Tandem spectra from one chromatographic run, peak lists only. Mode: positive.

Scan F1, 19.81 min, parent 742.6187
          mz    rel. int.
=========================
     113.133         3.27
     151.074         2.86
     169.049         7.93
     195.064         4.40
     197.080         7.12
     221.043         3.17
     223.058         4.79
     239.054         5.27
     241.070       100.00
     242.073        12.57
     257.064         6.23
     259.080        45.29
     260.082         5.13
     353.195         2.83
     369.190         5.06
     371.205        31.71
     372.209         6.41
     481.315         3.95
     483.331        25.78
     484.333         7.18
     595.456         7.87
     596.459         2.92

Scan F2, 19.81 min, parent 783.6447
          mz    rel. int.
=========================
      88.075         5.45
      95.051         5.82
      95.094         8.18
     123.115         8.25
     149.131        14.88
     157.120         5.75
     175.133         9.95
     205.200         6.48
     241.066         5.38
     249.141         6.93
     377.299         5.75
     410.380         9.36
     433.320         6.85
     483.340         8.40
     537.476         8.62
     576.501         7.29
     601.493        15.70
     602.492        15.11
     610.487         6.26
     746.584         6.12
     781.599         7.67
     783.636       100.00

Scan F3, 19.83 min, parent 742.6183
          mz    rel. int.
=========================
     113.133         2.37
     151.075         2.93
     169.049         9.01
     179.069         2.43
     195.064         4.35
     197.080         7.06
     223.059         6.29
     239.053         2.04
     241.070       100.00
     242.072        12.45
     257.066         2.47
     259.080        43.26
     260.083         5.64
     353.193         2.17
     369.190         1.80
     371.205        29.59
     372.209         5.61
     483.331        21.31
     484.334         6.78
     595.458         6.24
     596.461         1.87
     725.587         2.13

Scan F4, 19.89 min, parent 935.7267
          mz    rel. int.
=========================
     302.173         3.78
     330.167         3.31
     374.159        55.22
     375.163        10.11
     392.170       100.00
     393.172        20.04
     394.176         2.54
     410.181         5.66
     504.295        41.58
     505.296        10.30
     522.306         3.72
     616.422        10.11
     617.426         2.53
     634.429        11.00
     635.435         3.05
     676.444         4.14
     746.554        23.17
     747.560        10.67
     748.566         2.64
     858.679         5.02
     859.690         2.63
     935.728         7.09

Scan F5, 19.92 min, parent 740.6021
          mz    rel. int.
=========================
     169.048         6.82
     197.080         7.10
     221.043        37.52
     239.054        56.98
     240.057         8.47
     241.069       100.00
     257.064        55.76
     258.068         7.66
     259.080        45.07
     277.177         7.95
     295.190         6.67
     351.178        19.19
     369.189        47.09
     370.192         9.60
     371.205        31.05
     481.314        57.96
     482.318        15.39
     483.330        31.25
     593.440        65.43
     594.444        22.92
     595.449        10.74
     723.574         6.88

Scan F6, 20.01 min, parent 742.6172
          mz    rel. int.
=========================
     113.132         4.72
     149.060         8.10
     169.049         5.22
     177.054         4.86
     221.044         4.77
     239.054       100.00
     240.057        16.19
     241.070        70.75
     242.073         8.92
     257.064        17.02
     259.079        32.15
     351.180         6.12
     369.190        13.68
     371.205        26.46
     409.381         4.57
     481.316        19.62
     482.318         8.84
     483.330        22.00
     484.334         6.14
     593.440        10.90
     594.442         6.05
     595.454         7.46

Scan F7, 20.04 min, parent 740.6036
          mz    rel. int.
=========================
     113.133         4.85
     149.059         6.52
     177.054         4.53
     195.064         3.11
     221.044         4.24
     239.055       100.00
     240.057        12.84
     241.069         7.17
     257.065        16.48
     259.079         2.19
     351.180         7.49
     369.189        17.57
     370.194         3.17
     371.204         2.15
     409.383         4.64
     463.303         2.50
     481.316        21.88
     482.318         6.82
     483.328         2.33
     593.441        12.48
     594.445         4.87
     723.574         2.73

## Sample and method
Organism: Euphorbia segetalis
MS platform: Maxis II q-TOF
Preparation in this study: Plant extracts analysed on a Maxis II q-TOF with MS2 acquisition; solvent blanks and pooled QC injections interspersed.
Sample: material: stem
Dataset: Various plant parts
MassIVE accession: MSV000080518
